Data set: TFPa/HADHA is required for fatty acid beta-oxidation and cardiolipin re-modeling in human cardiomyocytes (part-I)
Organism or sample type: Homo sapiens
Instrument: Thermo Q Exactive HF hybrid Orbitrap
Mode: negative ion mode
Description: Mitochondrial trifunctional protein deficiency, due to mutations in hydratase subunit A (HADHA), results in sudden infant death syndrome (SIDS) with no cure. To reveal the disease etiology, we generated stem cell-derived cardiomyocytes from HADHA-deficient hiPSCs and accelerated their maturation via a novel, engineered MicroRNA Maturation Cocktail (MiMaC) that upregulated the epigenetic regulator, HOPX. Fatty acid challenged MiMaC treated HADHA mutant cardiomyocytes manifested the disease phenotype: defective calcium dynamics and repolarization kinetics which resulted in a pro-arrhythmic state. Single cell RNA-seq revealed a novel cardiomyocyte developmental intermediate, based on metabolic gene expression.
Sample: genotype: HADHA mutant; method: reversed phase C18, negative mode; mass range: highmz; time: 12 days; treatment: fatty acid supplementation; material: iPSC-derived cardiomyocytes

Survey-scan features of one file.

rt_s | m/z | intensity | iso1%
502 | 1477.8891 | 1.1e5 | 77
502 | 1606.9606 | 9.7e4 | 69
502 | 1543.9639 | 5.9e4 | -
502 | 1441.9120 | 5.9e4 | 89
502 | 1505.0122 | 4.0e4 | -
502 | 1685.9889 | 3.9e4 | -
502 | 1625.9701 | 2.8e4 | -
502 | 1687.9867 | 2.5e4 | -
502 | 1651.9151 | 2.5e4 | -
502 | 1603.9864 | 1.3e5 | -
502 | 1605.9801 | 8.3e4 | -
502 | 1583.9429 | 7.8e4 | 79
502 | 1487.9175 | 6.2e4 | -
502 | 1679.9671 | 4.8e4 | 80
502 | 1665.9310 | 3.9e4 | 73
502 | 1402.9636 | 3.6e4 | -
502 | 1570.9197 | 3.3e4 | -
502 | 1501.2224 | 2.9e4 | -
502 | 1397.7461 | 2.9e4 | -
502 | 1672.9699 | 2.5e4 | -
502 | 1720.9107 | 2.4e4 | -
502 | 1500.7732 | 2.3e4 | -
502 | 1727.9502 | 2.1e4 | -
502 | 1590.9715 | 4.0e4 | 49
502 | 1544.9627 | 6.0e4 | -
502 | 1485.9606 | 4.0e4 | -
503 | 1504.0090 | 1.9e5 | -
503 | 1401.9614 | 1.6e5 | -
503 | 1461.9859 | 1.4e5 | 94
503 | 1686.9890 | 4.3e4 | -
503 | 1474.1990 | 4.0e4 | -
503 | 1398.1491 | 3.7e4 | -
503 | 1626.9632 | 3.0e4 | -
503 | 1576.9110 | 2.8e4 | -
503 | 1664.9341 | 2.6e4 | -
503 | 1481.8989 | 2.1e4 | -
503 | 1667.9211 | 2.6e4 | -
503 | 1630.9156 | 2.3e4 | -
504 | 1641.9261 | 2.8e4 | -
504 | 1625.9166 | 2.5e4 | 147
504 | 1601.9544 | 2.5e4 | -
504 | 1571.9550 | 1.6e5 | 86
504 | 1595.9369 | 1.1e5 | 99
504 | 1564.9581 | 9.8e4 | -
504 | 1603.9550 | 9.5e4 | 100
504 | 1511.9376 | 8.9e4 | -
504 | 1659.9646 | 8.3e4 | 94
504 | 1597.9655 | 7.1e4 | 72
504 | 1585.9032 | 6.8e4 | 96
504 | 1483.9534 | 6.3e4 | -
504 | 1543.9362 | 6.1e4 | 85
504 | 1663.9354 | 5.1e4 | -
504 | 1486.9458 | 4.6e4 | -
504 | 1678.9369 | 3.9e4 | -
504 | 1561.8677 | 3.8e4 | 118
504 | 1633.9391 | 3.7e4 | -
504 | 1409.9472 | 3.5e4 | -
504 | 1335.3424 | 3.4e4 | 122
504 | 1430.9760 | 3.2e4 | -
504 | 1222.9128 | 3.1e4 | -
504 | 1694.9085 | 2.1e4 | -
504 | 1508.9368 | 1.6e5 | 71
504 | 1609.9569 | 1.4e5 | 100
504 | 1424.7588 | 1.2e5 | -
504 | 1424.8052 | 7.9e4 | -
504 | 1559.9635 | 6.5e4 | 62
504 | 1525.9009 | 5.7e4 | -
504 | 1612.9317 | 5.7e4 | 109
504 | 1443.4399 | 5.4e4 | -
504 | 1546.8778 | 5.1e4 | 58
504 | 1423.6975 | 4.9e4 | -
504 | 1625.9386 | 4.6e4 | 82
504 | 1629.9110 | 3.9e4 | -
504 | 1338.3414 | 3.5e4 | -
505 | 1589.9145 | 5.9e4 | -
505 | 1461.9086 | 6.4e4 | -
505 | 1588.8870 | 5.0e4 | -
505 | 1479.9903 | 4.8e4 | -
505 | 1632.9344 | 3.2e4 | -
505 | 1677.9386 | 3.8e4 | -
505 | 1468.4476 | 3.7e4 | -
506 | 1424.1735 | 1.8e5 | 71
506 | 1423.7575 | 1.6e5 | -
506 | 1423.7984 | 1.2e5 | -
506 | 1549.9202 | 8.3e4 | -
506 | 1429.9782 | 6.8e4 | -
506 | 1424.2322 | 6.5e4 | -
506 | 1590.9205 | 6.1e4 | -
506 | 1631.9588 | 5.9e4 | -
506 | 1598.9873 | 4.8e4 | -
506 | 1481.9661 | 4.0e4 | -
506 | 1516.9403 | 3.4e4 | -
506 | 1424.1312 | 1.2e5 | -
506 | 1524.8945 | 7.7e4 | -
506 | 1576.9391 | 6.1e4 | -
506 | 1570.9398 | 5.7e4 | -
507 | 1622.9558 | 9.3e4 | -
507 | 1480.9427 | 3.1e4 | -
507 | 1456.4517 | 1.1e5 | -
507 | 1566.9293 | 8.3e4 | -
